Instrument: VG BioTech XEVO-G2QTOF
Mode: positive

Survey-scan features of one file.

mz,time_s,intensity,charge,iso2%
525.222,756,4.3e2,-,-
236.965,756,3.7e2,-,-
182.191,756,4.4e2,-,-
207.161,756,3.6e2,-,-
254.155,756,5.6e2,-,-
335.199,756,4.0e2,-,-
226.180,756,4.0e2,-,-
240.157,757,3.3e2,-,-
225.170,757,6.2e2,-,-
171.149,757,4.0e2,-,-
135.079,757,3.9e2,-,-
557.103,757,3.8e2,-,-
130.162,757,3.7e2,-,-
365.168,758,3.3e2,-,-
289.139,758,6.4e2,-,-
202.180,758,3.4e2,-,-
240.159,758,3.3e2,-,-
254.153,758,5.1e2,-,-
171.144,758,3.5e2,-,-
351.193,758,3.3e2,-,-
254.157,759,3.9e2,-,-
225.167,759,6.9e2,-,-
289.143,759,6.0e2,-,-
349.179,759,3.7e2,-,-
254.152,760,4.2e2,-,-
349.173,760,3.4e2,-,-
236.145,760,3.4e2,-,-
289.140,760,5.4e2,-,-
335.199,761,4.6e2,-,-
234.965,761,4.9e2,-,-
135.080,761,3.0e2,-,-
130.160,761,4.1e2,-,-
367.189,761,3.5e2,-,-
234.962,761,5.1e2,-,-
289.144,761,6.6e2,-,-
153.136,761,3.7e2,-,-
202.178,761,3.2e2,-,-
153.138,762,4.4e2,-,-
525.223,762,4.9e2,-,-
225.170,762,3.2e2,-,-
104.108,763,7.1e2,-,-
171.148,763,4.0e2,-,-
289.140,764,5.6e2,-,-
349.179,764,4.3e2,-,-
525.213,764,3.7e2,-,-
236.964,764,5.4e2,-,-
236.961,764,5.6e2,-,-
234.961,764,5.0e2,-,-
367.183,764,3.4e2,-,-
236.957,765,3.0e2,-,-
124.086,765,6.6e2,-,-
171.149,765,3.7e2,-,-
225.168,766,3.5e2,-,-
351.190,766,3.0e2,-,-
335.198,766,3.5e2,-,-
367.188,766,3.0e2,-,-
245.118,766,7.8e2,-,-
525.225,766,6.9e2,-,-
251.139,766,5.8e2,-,-
286.906,766,3.6e2,-,-
409.180,766,6.5e2,1,-
99.969,766,5.3e2,-,-
268.951,766,5.0e2,-,-
382.928,766,4.9e2,-,-
438.045,766,4.3e2,-,-
633.127,766,3.8e2,-,-
485.104,767,7.9e2,-,-
116.069,767,5.6e2,-,-
497.232,767,5.3e2,-,-
94.545,767,5.3e2,-,-
453.203,767,5.2e2,-,-
176.011,767,4.8e2,-,-
353.082,767,4.7e2,-,-
95.044,767,3.2e2,-,-
184.018,767,2.9e2,-,-
135.080,767,5.1e2,-,-
88.074,767,3.8e2,-,-
351.067,767,3.4e2,-,-
85.028,767,3.6e2,-,-
241.053,767,3.2e2,-,-
127.039,767,7.9e2,-,-
343.923,767,5.6e2,-,-
145.049,767,5.6e2,-,-
176.968,767,3.8e2,-,-
431.258,767,3.7e2,-,-
954.607,767,3.2e2,-,-
183.959,767,3.0e2,-,-
203.561,767,5.7e2,2,-
136.061,767,4.4e2,-,-
449.113,767,3.9e2,-,-
138.056,767,3.9e2,-,-
613.482,767,3.7e2,-,-
345.922,767,3.0e2,-,-
169.086,767,2.9e2,-,-
160.024,767,5.3e2,-,-
471.240,767,4.4e2,-,-
399.048,767,3.4e2,-,-
608.294,767,2.9e2,-,-
225.196,767,7.4e2,-,-
220.538,767,7.1e2,-,-
236.990,767,6.2e2,-,-
201.019,767,5.0e2,-,-
279.002,767,4.1e2,1,-
338.278,767,3.8e2,-,-
218.981,767,3.3e2,-,-
309.010,767,3.1e2,-,-
153.033,767,6.9e2,-,-
289.979,767,4.7e2,-,-
283.983,767,4.7e2,1,-
73.531,767,4.6e2,-,-
147.074,767,4.1e2,-,-
304.894,767,3.2e2,-,-
134.044,767,3.1e2,-,-
137.964,767,7.2e2,-,-
263.236,767,6.4e2,-,-
92.502,767,6.3e2,-,-
257.938,767,4.4e2,-,-
382.932,767,3.5e2,-,-
169.976,767,3.3e2,-,-
314.903,767,2.9e2,-,-
113.102,768,6.3e2,-,-
98.960,768,5.1e2,-,-
179.994,768,4.8e2,-,-
138.978,768,3.3e2,-,-
259.933,768,3.1e2,-,-
132.034,768,3.0e2,-,-
109.521,768,7.6e2,-,-
132.530,768,7.2e2,-,-
89.506,768,6.4e2,-,-
125.971,768,5.4e2,-,-
190.979,768,4.8e2,-,-
153.957,768,4.0e2,-,-
153.993,768,3.9e2,-,-
302.888,768,3.2e2,-,-
110.521,768,3.2e2,-,-
89.009,768,2.9e2,-,-
180.005,768,4.8e2,-,-
497.758,768,4.3e2,-,-
182.024,768,3.9e2,-,-
174.956,768,7.4e2,-,-
167.012,768,6.7e2,-,-
113.516,768,5.0e2,-,-
89.006,768,4.8e2,-,-
291.974,768,4.0e2,-,-
497.765,768,3.8e2,-,-
113.962,768,3.8e2,-,-
147.950,768,3.6e2,-,-
226.011,768,3.5e2,-,-
99.968,768,5.4e2,-,-
190.976,768,5.3e2,-,-
144.987,768,4.3e2,-,-
176.087,768,3.4e2,-,-
295.881,768,3.3e2,-,-
505.200,768,3.1e2,-,-
154.964,768,7.0e2,-,-
92.004,768,4.1e2,-,-
302.903,768,3.8e2,-,-
125.985,768,3.4e2,-,-
100.509,768,3.4e2,-,-
507.175,768,3.1e2,-,-
91.007,768,6.2e2,-,-
176.952,768,5.4e2,-,-
117.960,768,4.7e2,-,-
92.504,768,3.5e2,-,-
284.912,768,5.6e2,-,-
203.972,768,5.3e2,-,-
117.957,769,5.0e2,-,-
263.234,769,4.6e2,-,-
203.967,769,3.7e2,-,-
125.964,769,3.0e2,-,-
154.968,769,6.5e2,-,-
102.033,769,5.2e2,-,-
160.984,769,3.3e2,-,-
154.987,769,3.5e2,-,-
337.270,769,5.9e2,-,-
91.004,769,4.7e2,-,-
256.911,769,4.2e2,-,-
179.998,769,3.2e2,-,-
125.967,769,2.9e2,-,-
181.986,769,4.1e2,-,-
256.916,770,6.7e2,-,-
174.960,770,3.3e2,-,-
148.060,770,3.4e2,-,-
102.032,771,3.0e2,-,-
109.522,771,3.0e2,-,-
224.990,771,4.4e2,-,-
143.043,771,3.1e2,-,-
154.969,771,4.6e2,-,-
302.898,772,3.3e2,-,-
102.012,772,5.0e2,-,-
181.980,772,3.0e2,-,-
178.991,772,7.5e2,-,-
143.041,772,4.0e2,-,-
140.951,772,3.6e2,-,-
182.984,773,6.6e2,-,-
167.998,773,7.3e2,-,-
128.952,773,5.6e2,-,-
130.966,773,3.4e2,-,-
172.956,774,6.3e2,-,-
176.954,774,5.3e2,-,-
144.978,774,2.9e2,-,-
254.915,774,4.2e2,-,-
160.983,774,5.6e2,-,-
254.919,774,4.4e2,-,-
144.984,774,2.9e2,-,-
90.508,774,3.4e2,-,-
154.965,775,4.1e2,-,-
229.932,775,3.2e2,-,-
282.912,775,6.7e2,-,-
284.911,775,6.0e2,-,-
258.913,775,3.8e2,-,-
249.913,775,4.9e2,-,-
353.833,775,3.0e2,-,-
165.984,775,6.4e2,-,-
258.885,775,3.4e2,-,-
354.839,776,3.9e2,-,-
144.982,776,3.8e2,-,-
167.995,776,5.2e2,-,-
102.014,776,4.9e2,-,-
186.978,776,3.2e2,-,-
178.990,776,3.2e2,-,-
213.890,776,3.2e2,-,-
130.011,776,4.9e2,-,-
171.992,776,3.8e2,-,-
113.016,776,3.1e2,-,-
186.951,777,3.9e2,-,-
139.987,777,6.8e2,1,-
112.520,777,3.8e2,-,-
144.979,777,5.4e2,-,-
143.039,777,5.1e2,-,-
167.998,777,4.6e2,-,-
202.953,777,3.5e2,-,-
130.971,777,3.5e2,-,-
254.918,777,3.9e2,-,-
130.007,778,6.5e2,-,-
111.984,778,3.6e2,-,-
144.982,778,5.0e2,-,-
102.013,778,4.8e2,-,-
90.506,778,5.3e2,-,-
223.988,778,4.7e2,-,-
141.983,778,3.9e2,-,-
254.914,778,4.4e2,-,-
171.993,778,4.2e2,-,-
186.955,779,5.8e2,-,-
167.999,779,3.6e2,-,-
156.992,780,3.4e2,-,-
171.991,780,6.0e2,-,-
110.520,781,6.0e2,-,-
186.983,781,3.6e2,-,-
109.022,781,2.9e2,-,-
154.966,781,4.7e2,-,-
111.521,782,3.4e2,-,-
169.967,782,4.9e2,2,-
144.980,782,3.1e2,-,-
98.512,782,5.2e2,-,-
202.951,782,7.5e2,-,-
139.986,782,4.4e2,-,-
165.982,783,3.1e2,-,-
195.996,783,4.4e2,-,-
159.965,783,4.3e2,-,-
143.958,783,3.2e2,-,-
181.979,783,3.0e2,-,-
223.989,783,3.4e2,-,-
183.987,784,3.4e2,-,-
195.993,784,5.2e2,-,-
241.883,784,3.9e2,-,-
159.968,784,3.6e2,-,-
199.988,784,4.4e2,-,-
241.886,785,4.6e2,-,-
139.987,785,3.8e2,-,-
96.962,785,3.1e2,-,-
156.964,785,3.7e2,-,-
159.962,785,4.1e2,-,-
241.883,785,3.9e2,-,-
142.959,785,3.6e2,-,-
169.967,786,7.7e2,-,-
139.962,786,3.1e2,-,-
159.965,787,6.8e2,-,-
156.966,787,4.1e2,-,-
199.984,787,3.8e2,-,-
139.964,787,3.5e2,-,-
186.979,787,3.4e2,-,-
184.989,787,4.3e2,-,-
169.962,788,4.3e2,-,-
126.973,788,3.9e2,-,-
139.963,788,4.4e2,-,-
159.963,788,3.7e2,-,-
154.967,789,5.4e2,-,-
195.993,789,3.5e2,-,-
143.955,789,3.1e2,-,-
142.962,790,4.5e2,-,-
184.990,790,3.9e2,-,-
140.995,790,3.0e2,-,-
156.962,790,3.1e2,-,-
143.958,790,4.0e2,-,-
111.983,790,3.0e2,-,-
258.887,791,3.6e2,1,-
186.980,791,3.5e2,-,-
199.988,791,5.0e2,-,-
97.968,791,4.2e2,-,-
169.966,792,3.0e2,-,-
143.961,792,3.6e2,-,-
202.951,792,5.6e2,-,-
182.962,792,4.7e2,-,-
128.973,792,3.3e2,-,-
130.007,792,3.3e2,-,-
202.956,792,4.2e2,-,-
89.506,793,6.2e2,-,-
156.966,793,4.8e2,-,-
154.966,794,3.4e2,-,-
258.885,794,3.2e2,-,-
142.964,794,3.1e2,-,-
159.964,794,5.9e2,-,-
184.983,795,5.4e2,-,-
97.968,795,4.2e2,-,-
96.961,795,4.5e2,-,-
182.960,795,3.7e2,-,-
154.969,795,3.3e2,-,-
143.960,795,4.8e2,-,-
145.929,795,3.8e2,-,-
183.989,795,3.1e2,-,-
169.973,795,6.9e2,-,-
139.963,795,4.7e2,-,-
171.993,796,8.0e2,-,-
154.965,796,3.7e2,-,-
158.001,796,5.4e2,-,-
241.884,796,3.0e2,-,-
169.965,796,3.1e2,2,-
258.887,797,3.0e2,-,-
184.985,797,5.7e2,-,-
159.967,797,6.4e2,-,-
154.966,797,3.8e2,-,-
156.964,798,4.6e2,-,-
169.976,798,6.7e2,-,-
158.003,798,5.6e2,-,-
139.961,798,3.8e2,-,-
169.978,798,4.6e2,-,-
182.961,799,3.2e2,-,-
199.987,799,3.6e2,-,-
89.505,799,3.8e2,-,-
154.969,799,3.7e2,-,-
159.967,799,7.6e2,-,-
130.008,799,3.4e2,-,-
186.981,799,3.1e2,-,-
182.960,800,3.5e2,-,-
182.963,800,3.5e2,-,-
156.965,800,4.0e2,-,-
154.994,801,4.1e2,-,-
135.945,801,4.6e2,-,-
118.941,801,3.7e2,-,-
139.963,801,4.6e2,1,-
159.967,801,5.9e2,-,-
182.961,802,2.9e2,-,-
171.993,802,6.9e2,-,-
154.990,802,5.1e2,-,-
143.958,803,5.5e2,-,-
199.990,803,3.1e2,-,-
258.882,803,2.9e2,-,-
156.967,804,3.8e2,-,-
202.951,804,3.8e2,-,-
96.961,805,4.2e2,-,-
171.989,806,3.1e2,-,-
135.944,806,6.5e2,1,-
171.993,806,3.5e2,-,-
143.955,806,3.3e2,-,-
139.963,806,6.7e2,-,-
145.928,806,3.5e2,-,-
158.002,806,4.9e2,-,-
117.934,807,3.8e2,-,-
143.959,807,5.1e2,-,-
97.968,807,5.1e2,-,-
118.945,807,4.2e2,-,-
202.952,808,3.2e2,-,-
145.926,808,4.1e2,-,-
135.949,808,3.0e2,-,-
163.936,808,4.2e2,-,-
96.959,809,3.2e2,-,-
143.959,809,6.2e2,-,-
145.929,809,3.5e2,-,-
142.963,809,5.5e2,-,-
154.990,810,3.0e2,-,-
142.960,811,6.3e2,-,-
158.003,812,3.0e2,-,-
117.934,812,3.4e2,-,-
97.966,812,4.2e2,-,-
96.961,812,3.6e2,-,-
145.931,812,4.1e2,-,-
139.965,813,4.4e2,1,-
143.961,813,6.0e2,-,-
97.969,813,5.4e2,1,-
107.950,813,3.0e2,-,-
158.001,813,4.2e2,-,-
159.966,815,5.8e2,-,-
156.965,815,3.2e2,-,-
158.004,816,3.5e2,-,-
97.970,816,4.5e2,-,-
143.960,816,5.1e2,-,-
159.968,817,7.1e2,-,-
159.965,819,6.7e2,-,-
107.950,819,3.0e2,-,-
